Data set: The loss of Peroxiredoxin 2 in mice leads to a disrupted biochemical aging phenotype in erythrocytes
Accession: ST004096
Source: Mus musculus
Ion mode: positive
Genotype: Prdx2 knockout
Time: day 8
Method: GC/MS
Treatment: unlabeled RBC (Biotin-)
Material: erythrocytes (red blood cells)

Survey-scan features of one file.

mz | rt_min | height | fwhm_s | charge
172.2 | 7.04 | 2.4e5 | 1 | -
126.1 | 7.04 | 1.5e5 | 1 | -
115.0 | 7.04 | 1.4e5 | 1 | -
58.2 | 7.04 | 1.2e5 | 1 | -
217.2 | 7.04 | 1.2e5 | 1 | -
100.2 | 7.04 | 1.2e5 | 1 | -
117.2 | 7.04 | 1.1e5 | 2 | -
280.8 | 7.04 | 1.0e5 | 2 | -
130.2 | 7.04 | 8.1e4 | 2 | -
98.1 | 7.04 | 7.5e4 | 1 | -
215.2 | 7.04 | 7.2e4 | 1 | -
86.0 | 7.04 | 6.9e4 | 2 | -
59.1 | 7.04 | 8.7e4 | 2 | -
191.2 | 7.04 | 6.8e4 | 3 | -
149.1 | 7.05 | 6.4e4 | 2 | -
206.3 | 7.06 | 7.7e4 | 3 | -
188.3 | 7.06 | 7.5e4 | 1 | -
191.9 | 7.07 | 8.2e4 | 1 | -
193.1 | 7.07 | 7.9e4 | 1 | -
69.0 | 7.08 | 1.7e5 | 6 | -
208.3 | 7.08 | 1.2e5 | 2 | -
56.1 | 7.08 | 9.2e4 | 3 | -
155.2 | 7.08 | 7.5e4 | 2 | -
96.2 | 7.09 | 1.4e5 | 2 | -
112.0 | 7.10 | 3.0e5 | 1 | 1
191.0 | 7.10 | 7.6e4 | 11 | -
206.6 | 7.10 | 1.8e5 | 1 | -
299.1 | 7.10 | 6.6e4 | 3 | -
100.1 | 7.11 | 1.6e5 | 1 | -
220.1 | 7.11 | 1.5e5 | 1 | -
131.1 | 7.11 | 1.3e5 | 1 | -
217.2 | 7.11 | 1.1e5 | 2 | -
112.3 | 7.11 | 1.0e5 | 2 | -
101.2 | 7.11 | 1.9e5 | 1 | -
291.2 | 7.11 | 1.8e5 | 2 | -
148.1 | 7.11 | 1.3e5 | 2 | -
57.1 | 7.11 | 9.5e4 | 2 | -
128.2 | 7.11 | 8.1e4 | 1 | -
132.2 | 7.11 | 7.6e4 | 1 | -
129.1 | 7.11 | 7.0e4 | 1 | -
116.2 | 7.11 | 6.4e4 | 2 | -
74.0 | 7.11 | 1.3e5 | 3 | -
133.1 | 7.11 | 9.9e4 | 2 | -
221.2 | 7.12 | 1.3e5 | 2 | -
281.1 | 7.12 | 1.2e5 | 2 | -
149.1 | 7.13 | 9.7e4 | 4 | -
76.0 | 7.21 | 9.5e4 | 9 | -
209.2 | 7.21 | 1.1e5 | 2 | -
206.4 | 7.23 | 1.3e5 | 1 | -
146.3 | 7.23 | 7.5e4 | 3 | -
69.0 | 7.23 | 1.2e5 | 5 | -
191.0 | 7.23 | 7.9e4 | 1 | -
192.2 | 7.24 | 9.1e4 | 2 | 1
148.1 | 7.25 | 1.1e5 | 5 | -
206.4 | 7.26 | 1.4e5 | 2 | -
130.8 | 7.26 | 6.7e4 | 2 | -
209.1 | 7.27 | 1.2e5 | 3 | -
71.9 | 7.28 | 1.3e5 | 2 | -
145.8 | 7.28 | 6.7e4 | 2 | -
133.0 | 7.28 | 1.0e5 | 5 | -
373.2 | 7.29 | 6.7e4 | 1 | -
77.3 | 7.30 | 1.2e5 | 2 | -
188.2 | 7.31 | 6.5e4 | 1 | -
72.2 | 7.31 | 9.5e4 | 3 | -
191.1 | 7.32 | 9.6e4 | 2 | -
270.2 | 7.32 | 1.3e5 | 1 | 1
114.1 | 7.32 | 1.0e5 | 1 | -
269.2 | 7.33 | 1.3e5 | 1 | -
281.1 | 7.33 | 1.0e5 | 5 | -
255.3 | 7.33 | 7.7e4 | 1 | -
76.1 | 7.33 | 1.0e5 | 2 | -
206.7 | 7.33 | 2.3e5 | 1 | -
77.2 | 7.34 | 1.2e5 | 1 | -
148.2 | 7.34 | 9.0e4 | 3 | -
146.2 | 7.37 | 7.8e4 | 3 | -
59.1 | 7.38 | 6.3e4 | 3 | -
244.2 | 7.39 | 2.6e5 | 1 | 1
131.0 | 7.39 | 6.9e4 | 4 | -
243.2 | 7.39 | 1.1e5 | 1 | -
148.0 | 7.40 | 8.4e4 | 2 | -
188.2 | 7.40 | 8.2e4 | 1 | -
125.3 | 7.40 | 2.9e5 | 2 | -
72.0 | 7.40 | 1.1e5 | 4 | -
148.2 | 7.40 | 9.0e4 | 1 | -
56.0 | 7.40 | 7.4e4 | 1 | -
56.2 | 7.41 | 1.2e5 | 2 | -
96.1 | 7.41 | 1.1e5 | 2 | -
74.2 | 7.41 | 1.0e5 | 2 | -
69.3 | 7.41 | 1.1e5 | 1 | -
206.6 | 7.42 | 2.2e5 | 2 | -
77.2 | 7.43 | 1.7e5 | 4 | -
192.1 | 7.43 | 7.7e4 | 6 | -
72.6 | 7.44 | 1.4e5 | 2 | -
206.1 | 7.44 | 7.2e4 | 4 | -
146.5 | 7.48 | 7.1e4 | 2 | -
96.2 | 7.48 | 1.1e5 | 1 | -
209.1 | 7.48 | 9.1e4 | 2 | -
76.7 | 7.48 | 9.4e4 | 2 | -
120.3 | 7.48 | 6.4e4 | 2 | -
192.2 | 7.49 | 7.3e4 | 2 | -
73.9 | 7.49 | 9.3e4 | 2 | -
145.8 | 7.52 | 9.2e4 | 2 | -
115.0 | 7.53 | 7.3e4 | 2 | -
148.1 | 7.53 | 1.0e5 | 2 | -
191.1 | 7.53 | 9.9e4 | 2 | -
280.9 | 7.54 | 9.2e4 | 5 | -
96.1 | 7.54 | 7.0e4 | 1 | -
56.1 | 7.55 | 6.7e4 | 2 | -
74.1 | 7.55 | 1.1e5 | 6 | -
206.4 | 7.57 | 7.3e4 | 2 | -
133.2 | 7.57 | 6.3e4 | 2 | -
72.2 | 7.58 | 1.1e5 | 6 | -
76.0 | 7.58 | 9.9e4 | 8 | -
209.2 | 7.59 | 7.5e4 | 10 | -
69.3 | 7.62 | 8.4e4 | 2 | -
252.2 | 7.65 | 2.0e5 | 1 | 1
59.3 | 7.65 | 7.0e4 | 3 | -
133.0 | 7.65 | 1.1e5 | 3 | -
211.2 | 7.65 | 1.1e5 | 1 | 1
149.2 | 7.65 | 7.5e4 | 3 | -
131.2 | 7.65 | 6.9e4 | 3 | -
133.3 | 7.66 | 8.0e4 | 1 | -
174.2 | 7.66 | 6.4e4 | 1 | -
192.0 | 7.66 | 6.3e4 | 5 | -
206.6 | 7.67 | 1.9e5 | 1 | -
146.2 | 7.67 | 1.6e5 | 2 | -
191.1 | 7.67 | 1.2e5 | 2 | -
69.2 | 7.67 | 1.0e5 | 4 | -
188.3 | 7.67 | 7.5e4 | 3 | -
70.1 | 7.67 | 7.3e4 | 2 | -
229.3 | 7.67 | 1.1e5 | 2 | -
187.9 | 7.67 | 8.8e4 | 2 | -
77.3 | 7.67 | 1.2e5 | 2 | -
76.6 | 7.67 | 1.1e5 | 2 | -
96.3 | 7.68 | 6.4e4 | 3 | -
74.2 | 7.68 | 1.1e5 | 4 | -
163.1 | 7.69 | 2.2e5 | 2 | 1
206.6 | 7.70 | 1.0e5 | 1 | -
70.1 | 7.74 | 1.3e5 | 1 | -
68.5 | 7.74 | 9.6e4 | 1 | -
58.1 | 7.74 | 1.1e5 | 1 | -
69.8 | 7.74 | 6.6e4 | 2 | -
59.1 | 7.75 | 7.9e4 | 1 | -
171.2 | 7.75 | 6.6e4 | 1 | -
281.1 | 7.75 | 2.4e5 | 1 | 1
170.6 | 7.76 | 8.8e4 | 2 | -
206.5 | 7.79 | 2.1e5 | 2 | -
131.1 | 7.81 | 1.2e5 | 2 | -
266.2 | 7.81 | 1.1e5 | 1 | -
96.2 | 7.81 | 7.1e4 | 1 | -
265.3 | 7.81 | 2.9e5 | 1 | -
149.1 | 7.81 | 1.9e5 | 1 | -
145.4 | 7.81 | 1.5e5 | 2 | -
150.1 | 7.81 | 1.5e5 | 1 | -
251.2 | 7.81 | 1.1e5 | 1 | -
59.2 | 7.81 | 9.6e4 | 2 | -
237.2 | 7.81 | 9.5e4 | 1 | 1
265.0 | 7.82 | 2.3e5 | 2 | -
71.2 | 7.82 | 7.8e4 | 1 | -
150.6 | 7.82 | 1.1e5 | 2 | -
84.1 | 7.82 | 8.0e4 | 2 | -
116.2 | 7.82 | 7.4e4 | 1 | -
191.2 | 7.83 | 2.9e5 | 1 | -
189.2 | 7.83 | 1.7e5 | 1 | -
79.1 | 7.83 | 1.7e5 | 1 | -
56.1 | 7.83 | 1.5e5 | 1 | -
69.0 | 7.83 | 1.2e5 | 3 | -
64.3 | 7.83 | 1.1e5 | 1 | -
134.3 | 7.83 | 9.5e4 | 2 | -
120.1 | 7.83 | 7.7e4 | 3 | -
168.1 | 7.83 | 7.3e4 | 2 | -
266.9 | 7.83 | 6.7e4 | 2 | -
188.1 | 7.83 | 6.4e4 | 2 | -
249.1 | 7.83 | 6.4e4 | 2 | -
105.1 | 7.83 | 3.1e5 | 1 | 1
133.2 | 7.83 | 2.9e5 | 1 | -
78.1 | 7.83 | 2.8e5 | 1 | -
285.2 | 7.83 | 2.2e5 | 1 | -
89.1 | 7.83 | 2.0e5 | 1 | -
55.1 | 7.83 | 1.9e5 | 1 | -
104.1 | 7.83 | 1.8e5 | 2 | -
117.0 | 7.83 | 1.6e5 | 1 | -
369.2 | 7.83 | 1.3e5 | 1 | -
103.2 | 7.83 | 1.2e5 | 2 | -
106.0 | 7.83 | 1.1e5 | 1 | -
134.1 | 7.83 | 1.1e5 | 2 | -
51.1 | 7.83 | 9.8e4 | 2 | -
221.1 | 7.83 | 9.4e4 | 2 | -
70.1 | 7.83 | 9.2e4 | 4 | -
102.7 | 7.83 | 8.8e4 | 2 | -
74.1 | 7.84 | 2.6e5 | 1 | -
119.3 | 7.84 | 8.4e4 | 2 | -
66.2 | 7.84 | 7.2e4 | 3 | -
208.1 | 7.84 | 2.1e5 | 1 | -
209.1 | 7.84 | 8.1e4 | 6 | -
280.5 | 7.84 | 7.7e4 | 3 | -
206.6 | 7.84 | 1.8e5 | 1 | -
191.9 | 7.84 | 6.4e4 | 2 | -
170.2 | 7.86 | 2.6e5 | 1 | -
281.2 | 7.88 | 8.8e4 | 6 | -
145.8 | 7.88 | 6.7e4 | 3 | -
133.0 | 7.88 | 2.6e5 | 2 | 1
190.2 | 7.88 | 2.0e5 | 1 | -
189.3 | 7.88 | 1.7e5 | 1 | -
191.1 | 7.88 | 1.7e5 | 2 | -
55.1 | 7.88 | 1.5e5 | 2 | -
232.4 | 7.88 | 1.5e5 | 1 | -
101.1 | 7.88 | 1.4e5 | 1 | -
221.2 | 7.88 | 1.4e5 | 1 | -
131.2 | 7.88 | 1.1e5 | 2 | -
265.2 | 7.88 | 1.1e5 | 2 | -
59.1 | 7.88 | 1.1e5 | 2 | -
307.2 | 7.88 | 8.5e4 | 1 | -
171.3 | 7.88 | 8.1e4 | 2 | -
192.1 | 7.88 | 7.5e4 | 2 | -
58.0 | 7.88 | 7.2e4 | 1 | -
117.2 | 7.88 | 7.0e4 | 2 | -
72.0 | 7.89 | 3.0e5 | 2 | -
175.2 | 7.89 | 1.3e5 | 1 | -
145.2 | 7.89 | 8.2e4 | 1 | -
265.1 | 7.89 | 6.9e4 | 2 | -
179.0 | 7.89 | 9.4e4 | 2 | 1
95.9 | 7.92 | 9.7e4 | 1 | -
133.3 | 7.92 | 7.8e4 | 3 | -
146.2 | 7.93 | 6.8e4 | 3 | -
130.9 | 7.93 | 6.5e4 | 2 | -
188.3 | 7.94 | 7.6e4 | 1 | -
191.1 | 7.97 | 6.4e4 | 3 | -
96.3 | 7.97 | 6.4e4 | 2 | -
206.4 | 7.98 | 6.9e4 | 2 | -
281.0 | 7.99 | 1.1e5 | 4 | -
191.3 | 7.99 | 6.4e4 | 1 | -
115.1 | 8.01 | 8.8e4 | 2 | -
192.1 | 8.03 | 7.2e4 | 3 | -
70.1 | 8.03 | 6.8e4 | 1 | -
145.6 | 8.04 | 6.6e4 | 2 | -
78.1 | 8.04 | 7.3e4 | 1 | -
206.5 | 8.05 | 1.0e5 | 1 | -
281.1 | 8.06 | 8.4e4 | 3 | -
130.2 | 8.07 | 6.8e4 | 2 | -
194.1 | 8.07 | 2.4e5 | 1 | -
193.2 | 8.07 | 2.0e5 | 1 | -
209.2 | 8.07 | 1.2e5 | 3 | -
192.2 | 8.07 | 1.1e5 | 1 | -
179.8 | 8.07 | 9.7e4 | 1 | -
298.3 | 8.07 | 8.9e4 | 1 | -
153.0 | 8.07 | 8.7e4 | 2 | 1
57.1 | 8.07 | 8.2e4 | 1 | -
191.0 | 8.07 | 7.2e4 | 4 | -
177.0 | 8.07 | 7.2e4 | 2 | -
70.2 | 8.07 | 7.0e4 | 1 | -
89.1 | 8.07 | 6.4e4 | 1 | -
208.2 | 8.08 | 1.9e5 | 2 | -
180.3 | 8.08 | 1.7e5 | 1 | 1
104.0 | 8.08 | 1.7e5 | 1 | -
76.1 | 8.08 | 1.6e5 | 2 | -
178.1 | 8.08 | 1.4e5 | 1 | -
59.1 | 8.08 | 1.2e5 | 2 | 1
103.1 | 8.08 | 1.0e5 | 2 | -
77.9 | 8.08 | 8.9e4 | 2 | -
117.1 | 8.08 | 6.5e4 | 1 | -
121.8 | 8.08 | 6.4e4 | 2 | -
194.5 | 8.08 | 2.3e5 | 1 | -
145.4 | 8.08 | 1.2e5 | 1 | -
149.2 | 8.08 | 9.6e4 | 2 | -
71.2 | 8.08 | 8.5e4 | 1 | -
58.1 | 8.08 | 7.3e4 | 3 | -
206.1 | 8.08 | 6.9e4 | 3 | -
95.8 | 8.09 | 1.2e5 | 6 | -
201.1 | 8.11 | 9.9e4 | 2 | -
148.1 | 8.12 | 2.6e5 | 1 | -
216.2 | 8.12 | 2.2e5 | 1 | -
70.1 | 8.12 | 2.0e5 | 1 | -
217.1 | 8.12 | 1.6e5 | 2 | -
71.0 | 8.12 | 1.4e5 | 2 | -
145.7 | 8.12 | 1.2e5 | 1 | -
132.3 | 8.12 | 1.1e5 | 1 | -
206.1 | 8.12 | 9.2e4 | 2 | -
172.2 | 8.12 | 9.2e4 | 1 | -
119.2 | 8.12 | 7.7e4 | 2 | -
334.3 | 8.12 | 7.2e4 | 1 | -
133.1 | 8.12 | 2.9e5 | 1 | -
59.1 | 8.12 | 2.4e5 | 1 | -
149.1 | 8.12 | 2.3e5 | 1 | -
306.2 | 8.12 | 2.1e5 | 1 | 1
131.1 | 8.12 | 2.0e5 | 1 | -
130.0 | 8.12 | 1.9e5 | 1 | -
203.2 | 8.12 | 1.9e5 | 1 | -
204.2 | 8.12 | 1.7e5 | 1 | -
292.2 | 8.12 | 1.6e5 | 1 | -
83.8 | 8.12 | 9.3e4 | 1 | -
115.1 | 8.12 | 9.3e4 | 2 | -
162.9 | 8.12 | 9.1e4 | 1 | -
99.2 | 8.12 | 9.1e4 | 2 | -
102.9 | 8.12 | 8.6e4 | 1 | -
116.1 | 8.12 | 8.3e4 | 1 | -
191.1 | 8.12 | 8.2e4 | 8 | -
215.3 | 8.12 | 8.1e4 | 1 | -
118.0 | 8.12 | 7.6e4 | 1 | -
205.1 | 8.12 | 7.4e4 | 2 | -
57.2 | 8.12 | 6.9e4 | 4 | -
187.1 | 8.12 | 6.9e4 | 2 | -
307.7 | 8.12 | 6.9e4 | 2 | -
176.2 | 8.13 | 2.0e5 | 1 | -
134.2 | 8.13 | 1.0e5 | 2 | -
187.5 | 8.13 | 8.5e4 | 2 | -
61.1 | 8.13 | 7.7e4 | 1 | -
221.2 | 8.13 | 7.0e4 | 2 | -
128.1 | 8.13 | 1.2e5 | 2 | -
70.5 | 8.14 | 7.0e4 | 2 | -
149.1 | 8.15 | 1.8e5 | 2 | -
229.3 | 8.15 | 1.2e5 | 2 | -
66.1 | 8.15 | 1.1e5 | 2 | -
71.3 | 8.15 | 1.0e5 | 2 | -
55.1 | 8.15 | 8.7e4 | 2 | -
214.4 | 8.15 | 7.3e4 | 1 | -
121.3 | 8.15 | 6.3e4 | 1 | -
153.9 | 8.15 | 2.3e5 | 1 | -
58.1 | 8.15 | 1.7e5 | 2 | -
69.0 | 8.15 | 1.2e5 | 6 | -
140.1 | 8.15 | 1.1e5 | 2 | -
120.9 | 8.15 | 9.1e4 | 2 | -
121.8 | 8.15 | 8.4e4 | 1 | -
86.0 | 8.15 | 8.3e4 | 1 | -
228.3 | 8.15 | 8.3e4 | 2 | -
112.1 | 8.15 | 6.5e4 | 2 | -
96.8 | 8.15 | 6.3e4 | 2 | -
146.3 | 8.16 | 1.5e5 | 2 | -
259.0 | 8.16 | 8.8e4 | 2 | -
192.2 | 8.16 | 7.3e4 | 1 | -
66.1 | 8.18 | 7.0e4 | 1 | -
116.2 | 8.18 | 6.3e4 | 2 | -
281.2 | 8.19 | 1.2e5 | 1 | -
76.6 | 8.19 | 1.1e5 | 1 | -
206.3 | 8.21 | 1.0e5 | 3 | -
314.1 | 8.22 | 1.1e5 | 1 | 1
146.2 | 8.24 | 7.3e4 | 1 | -
146.8 | 8.25 | 2.3e5 | 3 | -
96.3 | 8.27 | 6.7e4 | 3 | -
69.1 | 8.28 | 7.7e4 | 2 | -
221.2 | 8.29 | 8.7e4 | 1 | 1
263.2 | 8.30 | 1.5e5 | 1 | -
281.2 | 8.30 | 8.7e4 | 1 | -
206.2 | 8.30 | 7.5e4 | 5 | -
146.1 | 8.31 | 6.6e4 | 1 | -
66.3 | 8.31 | 6.5e4 | 1 | -
147.9 | 8.31 | 6.4e4 | 2 | -
299.3 | 8.32 | 7.5e4 | 2 | -
148.2 | 8.33 | 1.1e5 | 1 | -
96.0 | 8.36 | 8.3e4 | 5 | -
191.0 | 8.36 | 8.5e4 | 8 | -
208.1 | 8.37 | 1.2e5 | 4 | -
145.8 | 8.37 | 6.3e4 | 3 | -
146.7 | 8.38 | 1.1e5 | 4 | -
314.3 | 8.38 | 8.2e4 | 2 | -
281.1 | 8.39 | 1.5e5 | 2 | -
74.1 | 8.39 | 1.3e5 | 3 | -
100.1 | 8.39 | 1.1e5 | 2 | -
329.1 | 8.39 | 1.1e5 | 1 | -
143.3 | 8.39 | 9.0e4 | 1 | -
114.3 | 8.39 | 8.0e4 | 1 | -
116.1 | 8.39 | 1.0e5 | 2 | -
72.3 | 8.39 | 9.3e4 | 6 | -
206.6 | 8.40 | 1.7e5 | 3 | -
77.1 | 8.40 | 1.6e5 | 9 | -
146.4 | 8.44 | 8.8e4 | 3 | -
96.2 | 8.44 | 6.6e4 | 2 | -
132.7 | 8.44 | 7.6e4 | 1 | -
191.3 | 8.46 | 6.6e4 | 2 | -
260.3 | 8.48 | 1.1e5 | 1 | -
191.1 | 8.49 | 9.2e4 | 2 | -
74.1 | 8.50 | 9.3e4 | 4 | -
129.2 | 8.51 | 1.1e5 | 2 | -
128.7 | 8.51 | 7.9e4 | 2 | -
149.1 | 8.51 | 9.3e4 | 2 | -
72.1 | 8.51 | 9.2e4 | 2 | -
68.5 | 8.52 | 7.0e4 | 2 | -
116.1 | 8.52 | 8.3e4 | 1 | -
133.0 | 8.52 | 8.0e4 | 2 | -
299.1 | 8.53 | 2.6e5 | 1 | 1
115.2 | 8.53 | 1.7e5 | 1 | -
100.1 | 8.53 | 1.2e5 | 1 | -
315.2 | 8.53 | 8.5e4 | 1 | -
221.1 | 8.53 | 6.8e4 | 1 | -
117.0 | 8.53 | 6.6e4 | 1 | -
206.3 | 8.53 | 1.2e5 | 2 | -
74.5 | 8.54 | 6.6e4 | 1 | -
281.2 | 8.55 | 1.2e5 | 2 | -
206.6 | 8.55 | 1.5e5 | 2 | -
191.1 | 8.55 | 8.6e4 | 3 | -
146.4 | 8.56 | 1.4e5 | 2 | -
208.1 | 8.56 | 1.2e5 | 3 | -
192.1 | 8.56 | 8.3e4 | 1 | -
70.0 | 8.56 | 6.6e4 | 2 | -
96.0 | 8.56 | 9.1e4 | 2 | -
204.2 | 8.56 | 8.1e4 | 2 | -
58.2 | 8.57 | 1.1e5 | 1 | -
84.2 | 8.57 | 9.0e4 | 2 | -
148.1 | 8.58 | 1.2e5 | 2 | -
69.0 | 8.59 | 7.8e4 | 7 | -
